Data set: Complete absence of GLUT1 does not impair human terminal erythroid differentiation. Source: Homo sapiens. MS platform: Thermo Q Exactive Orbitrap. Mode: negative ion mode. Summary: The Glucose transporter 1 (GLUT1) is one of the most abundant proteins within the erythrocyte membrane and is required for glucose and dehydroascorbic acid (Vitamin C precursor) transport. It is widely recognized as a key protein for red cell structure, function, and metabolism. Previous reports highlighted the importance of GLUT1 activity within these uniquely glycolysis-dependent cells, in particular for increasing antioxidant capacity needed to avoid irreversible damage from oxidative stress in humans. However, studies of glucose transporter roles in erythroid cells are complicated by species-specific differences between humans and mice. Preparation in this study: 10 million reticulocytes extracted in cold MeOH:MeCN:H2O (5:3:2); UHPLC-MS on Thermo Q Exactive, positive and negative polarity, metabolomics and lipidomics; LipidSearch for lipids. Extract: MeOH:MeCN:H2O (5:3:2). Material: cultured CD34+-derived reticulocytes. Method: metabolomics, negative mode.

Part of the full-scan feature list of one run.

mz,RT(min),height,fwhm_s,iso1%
170.0423,0.62,1.0e5,3,-
557.1269,0.62,9.7e4,1,-
377.0528,0.62,9.3e4,1,-
365.0340,0.62,9.2e4,1,-
357.0501,0.62,8.6e4,1,-
629.0632,0.62,8.0e4,1,-
170.9430,0.62,7.6e4,6,-
436.9699,0.62,7.3e4,1,-
544.1745,0.62,6.4e4,1,-
613.0889,0.62,6.2e4,1,-
237.0907,0.62,5.5e7,1,8
305.0785,0.62,4.5e6,2,-
497.1715,0.62,1.6e6,1,19
319.0941,0.62,1.1e6,2,11
417.1544,0.62,6.7e5,1,23
118.0494,0.62,5.4e5,2,4
269.0875,0.62,5.4e5,1,-
513.1453,0.62,4.4e5,1,17
213.0484,0.62,4.1e5,2,6
156.0265,0.62,3.6e5,2,-
238.0891,0.62,3.5e5,2,-
475.1895,0.62,3.2e5,1,-
373.0658,0.62,3.1e5,2,-
334.1051,0.62,2.3e5,1,-
142.0107,0.62,1.9e5,2,-
346.0553,0.62,1.8e5,1,-
387.0816,0.62,1.7e5,2,-
268.1034,0.62,1.4e5,2,-
325.1249,0.62,1.3e5,1,-
239.0767,0.62,1.2e5,2,-
565.1589,0.62,1.2e5,1,52
186.0373,0.62,1.1e5,2,-
298.1137,0.62,1.1e5,1,-
441.0532,0.62,1.0e5,2,-
379.0111,0.62,9.7e4,2,-
431.0244,0.62,9.0e4,2,-
446.9985,0.62,8.5e4,2,-
401.0969,0.62,7.9e4,2,-
254.0880,0.62,7.7e4,2,-
179.0549,0.63,5.8e6,2,7
88.0387,0.63,1.5e6,2,3
119.0334,0.63,1.5e6,2,4
141.0155,0.63,1.4e6,7,4
113.0228,0.63,1.2e6,2,6
71.0122,0.63,1.2e6,2,-
101.0228,0.63,1.1e6,2,5
225.0609,0.63,8.2e5,2,7
321.0524,0.63,7.9e5,2,10
143.0335,0.63,6.4e5,2,5
181.0706,0.63,4.6e5,2,7
154.0608,0.63,3.4e5,2,-
131.0335,0.63,2.9e5,2,-
130.0607,0.63,2.7e5,1,-
335.0682,0.63,2.5e5,2,-
85.0278,0.63,2.5e5,2,-
364.1177,0.63,2.2e5,1,-
156.9895,0.63,1.8e5,8,-
540.0530,0.63,1.7e5,2,-
662.1011,0.63,1.5e5,1,-
198.0486,0.63,1.5e5,2,-
307.0738,0.63,1.5e5,1,-
389.0400,0.63,1.3e5,3,-
457.0273,0.63,1.1e5,3,-
115.0385,0.63,8.8e4,1,-
455.0689,0.63,8.3e4,2,-
581.1334,0.63,7.8e4,1,-
73.0278,0.63,7.6e4,1,-
125.0229,0.63,7.0e4,2,-
403.0553,0.63,6.9e4,2,-
188.0198,0.63,6.9e4,2,-
189.0870,0.63,6.7e4,1,-
471.0428,0.63,6.4e4,3,-
390.1424,0.63,6.3e4,1,-
114.0545,0.63,1.8e5,2,-
256.0589,0.63,8.0e4,2,-
218.1027,0.65,1.7e5,1,-
378.1337,0.65,1.6e5,1,-
138.0546,0.65,1.0e5,1,-
238.9311,0.66,8.1e4,7,-
223.0194,0.66,7.7e4,6,-
306.9811,0.68,7.4e4,5,9
262.9758,0.69,3.2e5,5,6
276.9914,0.69,2.0e5,5,8
209.0035,0.69,1.7e5,7,6
316.9475,0.69,1.5e5,5,7
330.9633,0.69,1.4e5,5,6
346.9372,0.69,1.4e5,5,-
291.0072,0.69,1.2e5,5,8
344.9788,0.69,1.1e5,5,8
292.9655,0.69,1.1e5,6,7
360.9529,0.69,9.6e4,5,9
358.9946,0.69,7.8e4,4,9
374.9685,0.69,7.5e4,4,-
362.9113,0.69,6.8e4,6,-
414.9246,0.69,6.2e4,5,11
112.9841,0.69,2.7e6,9,2
126.9998,0.69,1.8e6,8,3
248.9600,0.69,4.3e5,6,-
180.9719,0.69,4.2e5,7,4
194.9877,0.69,2.5e5,6,5
278.9497,0.69,1.7e5,6,6
210.9618,0.69,7.3e4,6,-
264.9341,0.72,2.9e5,6,5
332.9216,0.72,1.6e5,6,7
348.8955,0.72,1.0e5,6,6
280.9080,0.72,9.9e4,7,-
196.9460,0.73,1.4e5,7,-
128.9581,0.74,3.8e5,11,2
121.0280,0.98,1.2e5,11,7
134.8932,1.61,1.3e5,24,-
359.1248,1.67,1.2e5,2,20
203.0818,1.68,1.7e5,2,12
526.1650,1.68,1.5e5,2,-
134.0598,1.69,9.5e4,2,-
158.9773,1.69,7.8e4,8,2
238.0717,1.69,7.4e4,2,-
178.0499,1.69,6.8e4,2,9
434.1964,1.70,6.5e4,2,-
353.0488,1.71,5.0e5,2,21
371.0592,1.71,2.2e5,2,21
187.0061,1.71,1.9e5,2,10
168.9882,1.71,1.8e5,2,-
182.0085,1.71,6.5e4,2,-
212.9785,1.71,6.2e4,2,-
221.0813,1.72,4.3e5,2,12
171.1016,1.72,1.9e5,4,13
192.0479,1.72,1.6e5,3,10
313.1193,1.72,9.5e4,4,17
214.1442,1.72,8.5e4,2,-
115.0750,1.73,1.4e5,2,-
245.1391,1.73,8.4e4,2,-
329.1427,1.75,1.6e5,2,-
185.1173,1.75,6.7e4,6,10
248.0796,1.76,8.4e4,2,21
327.1811,1.77,8.1e4,2,19
83.0234,1.78,1.0e5,32,-
299.0441,1.79,2.8e5,6,-
121.0280,1.79,4.3e5,3,10
239.0771,1.81,2.8e6,6,4
285.0828,1.81,8.8e5,6,7
275.0542,1.81,2.2e5,6,4
240.0766,1.81,1.9e5,6,21
157.1221,1.81,1.0e5,24,-
221.0662,1.81,9.8e4,6,8
299.0984,1.82,1.0e5,5,9
129.0906,1.82,9.1e4,5,10
307.0649,1.82,7.2e4,6,8
368.9762,1.82,6.2e4,2,-
421.1865,1.83,1.2e5,2,-
443.1411,1.83,7.1e4,5,-
165.0396,1.84,1.4e6,2,4
242.1756,1.84,1.3e6,2,14
112.9841,1.84,4.5e5,9,2
89.0228,1.84,2.9e5,13,4
211.0455,1.84,1.8e5,2,-
149.0082,1.84,1.6e5,2,-
126.9998,1.84,1.5e5,8,5
166.0392,1.84,1.4e5,2,-
197.0598,1.84,9.9e4,21,14
310.1634,1.84,8.8e4,2,-
225.0613,1.84,6.7e4,2,-
146.9646,1.85,6.2e4,8,-
223.0277,1.85,8.4e5,4,3
144.0441,1.85,4.3e5,2,8
241.0384,1.85,2.5e5,3,-
224.0272,1.85,1.1e5,4,8
297.1526,1.88,1.2e6,2,18
339.1809,1.88,1.5e5,2,17
138.0182,1.88,1.0e5,4,8
151.0387,1.88,8.3e4,2,-
365.1400,1.88,6.6e4,2,-
265.1475,1.89,1.5e6,2,12
249.1491,1.89,1.5e5,2,-
247.1699,1.89,7.0e4,3,17
221.1175,1.90,2.1e6,2,14
289.1054,1.90,1.6e5,2,-
237.0978,1.90,7.1e4,9,-
237.0909,1.90,6.4e4,15,8
311.1683,1.91,4.1e6,2,19
540.3300,1.91,3.6e5,3,27
379.1556,1.91,1.6e5,2,-
531.2722,1.91,1.3e5,2,28
507.2721,1.91,8.6e4,1,-
279.1633,1.91,8.3e4,2,-
194.9049,1.91,7.7e4,12,-
378.2411,1.91,7.1e4,9,21
411.0934,1.91,7.1e4,2,-
309.1710,1.91,8.5e5,2,-
177.0909,1.91,8.8e4,2,-
621.3040,1.91,8.2e4,2,30
213.1488,1.92,1.5e5,3,13
659.1705,1.92,1.1e5,2,41
533.2879,1.92,8.7e4,2,27
152.0340,1.92,7.7e4,2,-
215.1644,1.92,6.8e4,3,17
325.1839,1.93,2.9e6,2,19
353.1998,1.93,2.2e5,2,16
162.0548,1.93,1.6e5,2,-
269.1755,1.93,1.1e5,2,-
393.1714,1.93,1.0e5,2,19
199.1330,1.93,7.2e4,3,13
425.1093,1.93,6.9e4,2,-
557.2877,1.93,6.2e4,2,30
397.2259,1.94,1.1e5,2,-
407.2799,1.94,1.0e5,1,28
509.2876,1.94,9.7e4,2,-
441.2520,1.94,7.1e4,1,-
566.3457,1.95,7.0e4,4,32
293.1754,1.95,1.3e7,2,18
339.1994,1.95,2.3e6,2,20
236.1047,1.95,1.8e6,2,13
599.3195,1.95,1.6e6,2,31
221.1539,1.95,1.2e6,2,14
587.3583,1.95,3.6e5,2,-
220.1459,1.95,3.0e5,2,-
329.1521,1.95,2.8e5,2,17
356.1711,1.95,2.2e5,2,19
361.1629,1.95,2.2e5,2,20
393.1008,1.95,1.5e5,2,26
559.3034,1.95,1.1e5,3,34
699.2449,1.95,8.6e4,2,-
377.1368,1.95,7.4e4,2,-
378.1525,1.95,6.5e4,2,-
473.2818,1.96,1.0e6,2,33
524.2986,1.96,4.0e5,2,26
117.9271,1.96,2.1e5,21,-
337.2051,1.96,1.8e5,2,18
277.1804,1.96,1.3e5,2,14
114.9325,1.96,1.2e5,16,-
209.1538,1.96,7.2e4,2,21
317.1786,1.96,6.2e4,2,-
309.1704,1.97,7.9e5,2,19
297.0466,1.97,6.5e5,2,-
217.0862,1.97,5.0e5,2,15
298.0456,1.97,1.3e5,2,-
381.2312,1.97,1.1e5,1,-
299.0433,1.97,9.1e4,2,-
417.2101,1.97,8.9e4,2,29
351.0721,1.97,2.3e5,2,17
255.0789,1.97,1.5e5,2,-
321.2102,1.97,9.0e4,2,-
315.0575,1.97,8.8e4,2,17
215.0504,1.97,7.9e4,3,-
666.0592,1.98,3.7e5,2,47
622.3355,1.98,8.2e4,2,37
161.9123,1.98,7.0e4,8,-
489.2767,1.99,6.3e4,2,33
143.1063,2.00,2.9e6,2,7
160.9342,2.00,7.3e4,5,-
239.0589,2.00,2.2e7,2,-
223.0275,2.00,1.5e7,2,2
240.0579,2.00,2.8e6,2,10
241.0559,2.00,2.2e6,2,3
224.0270,2.00,2.0e6,2,9
91.0206,2.00,2.7e5,1,-
265.1805,2.00,1.8e5,2,18
74.9893,2.00,1.1e5,1,-
149.0079,2.00,1.1e5,2,-
313.0782,2.00,8.7e4,2,20
786.5318,2.00,8.4e4,9,41
247.1697,2.00,8.1e4,2,16
376.2253,2.00,6.6e4,3,26
810.5283,2.01,1.3e6,9,51
808.5129,2.01,1.6e5,8,49
834.5275,2.01,1.3e5,9,47
285.0647,2.01,1.0e5,2,-
788.5443,2.02,3.9e5,9,52
836.5433,2.02,1.4e5,9,54
249.1126,2.02,7.1e4,2,-
395.2432,2.03,7.9e6,2,24
431.2199,2.03,1.1e6,2,25
458.2390,2.03,5.0e5,2,26
197.1537,2.03,8.0e4,2,11
465.3036,2.04,2.0e6,1,31
223.1332,2.04,4.7e5,2,13
393.2280,2.04,1.7e5,2,23
241.1439,2.04,1.2e5,2,14
239.1282,2.04,2.8e5,2,13
195.1380,2.04,1.5e5,2,-
263.1649,2.04,9.1e4,2,-
249.1491,2.06,3.2e5,2,-
365.1636,2.06,1.6e5,21,-
493.3351,2.06,9.0e4,1,-
227.1645,2.06,8.4e4,3,15
209.1538,2.07,7.6e5,2,13
167.0188,2.07,1.2e5,2,-
371.0654,2.07,6.0e5,2,28
211.1330,2.07,1.4e5,2,13
157.1220,2.08,9.2e5,1,10
446.1698,2.08,7.9e4,4,22
255.1958,2.08,6.8e4,2,-
377.1055,2.08,5.5e5,2,27
313.1573,2.08,2.5e5,2,17
194.9047,2.08,1.7e5,1,-
150.8882,2.08,1.3e5,3,-
393.1006,2.08,1.2e5,2,-
265.1477,2.08,9.7e4,2,-
607.4757,2.08,8.0e4,2,54
217.8531,2.08,7.9e4,1,-
194.0811,2.08,7.5e4,1,-
277.1802,2.09,1.3e8,1,19
685.4528,2.09,3.3e5,2,35
216.8529,2.09,2.6e5,1,-
841.5021,2.09,2.0e5,1,53
205.1584,2.09,1.6e5,2,18
311.1678,2.09,1.3e5,2,16
325.1841,2.09,1.1e5,2,-
577.3500,2.09,1.0e5,2,37
231.1745,2.09,8.7e4,2,-
583.3839,2.09,8.3e4,2,38
661.3625,2.09,7.6e4,1,65
233.1893,2.09,7.0e4,2,-
751.5726,2.09,6.9e4,2,-
817.5018,2.10,1.6e5,1,-
275.1650,2.10,3.2e5,2,15
419.1508,2.10,1.2e5,3,26
225.1489,2.11,1.7e5,2,-
149.0079,2.12,8.4e4,1,-
313.0781,2.13,1.8e7,1,22
91.0204,2.13,5.7e6,2,2
297.0466,2.13,4.4e6,1,-
298.0457,2.13,8.1e5,1,-
299.0434,2.13,6.2e5,1,-
74.9891,2.13,3.5e5,2,-
92.0199,2.13,2.9e5,2,8
349.0547,2.13,1.2e5,2,27
317.0709,2.13,1.1e5,1,-
359.0836,2.13,9.4e4,1,19
843.5173,2.13,8.0e4,3,50
300.0425,2.13,7.7e4,1,10
391.2864,2.13,8.3e4,2,22
819.5177,2.14,9.3e4,3,48
171.1378,2.15,8.8e5,2,10
501.4339,2.15,6.3e4,2,-
241.0384,2.16,7.5e4,3,-
150.8882,2.16,6.4e4,2,-
271.2275,2.17,1.8e5,3,18
295.2274,2.17,7.9e4,3,25
500.2777,2.18,8.7e4,3,32
845.5329,2.18,7.2e4,4,50
269.2118,2.19,3.1e5,3,13
117.9271,2.19,2.3e5,7,-
411.1691,2.19,1.4e5,19,22
221.1539,2.19,6.6e4,2,-
114.9325,2.20,1.1e5,13,-
89.0227,2.20,8.2e4,10,-
599.3584,2.20,2.1e5,2,40
233.1540,2.22,5.3e5,2,16
74.9888,2.22,6.9e4,1,-
185.1536,2.23,1.9e5,3,9
297.2431,2.23,1.3e5,2,20
169.0335,2.23,7.0e4,2,-
165.0395,2.24,4.5e7,2,4
149.0081,2.24,6.8e6,1,3
166.0392,2.24,4.6e6,2,6
150.0077,2.24,6.9e5,1,5
387.0968,2.24,3.1e5,1,23
423.0735,2.24,3.0e5,1,27
433.1020,2.24,2.0e5,1,27
454.2730,2.24,1.8e5,28,-
821.5331,2.24,8.5e4,4,49
225.0613,2.24,8.0e4,2,-
389.2741,2.24,7.2e4,20,-
351.2024,2.25,1.0e6,16,20
365.2180,2.25,2.8e5,16,18
467.2858,2.25,2.0e5,29,-
470.2604,2.25,1.3e5,29,23
112.9840,2.25,9.9e4,13,-
539.3376,2.25,7.7e4,2,-
118.9253,2.25,6.8e4,11,-
453.2704,2.26,6.7e5,28,-
407.2648,2.26,2.3e5,32,27
847.5486,2.26,6.5e4,5,46
429.2127,2.27,3.3e5,2,33
205.1588,2.28,1.4e6,2,14
305.1970,2.29,8.9e5,18,12
250.1443,2.29,1.6e5,2,18
445.2382,2.29,8.1e4,43,-
137.8903,2.30,8.6e4,9,-
395.2434,2.30,8.4e4,2,26
341.1735,2.30,7.1e4,23,16
199.1693,2.32,1.2e6,2,14
299.2587,2.32,1.3e5,3,18
529.4651,2.32,7.2e4,2,39
297.2431,2.33,2.0e5,3,21
885.5491,2.36,1.7e6,2,52
449.2939,2.36,1.2e5,45,35
375.2931,2.36,4.7e6,63,23
299.2012,2.36,3.0e5,2,21
121.0279,2.36,6.7e4,17,-
89.0227,2.37,7.9e4,2,-
561.1583,2.38,9.1e4,2,39
239.0589,2.40,1.8e7,2,1
223.0275,2.40,1.1e7,2,1
165.0395,2.40,8.8e6,2,4
240.0578,2.40,2.3e6,2,10
224.0271,2.40,1.5e6,2,7
149.0081,2.40,1.3e6,2,3
166.0391,2.40,8.3e5,2,7
497.0921,2.40,3.0e5,2,46
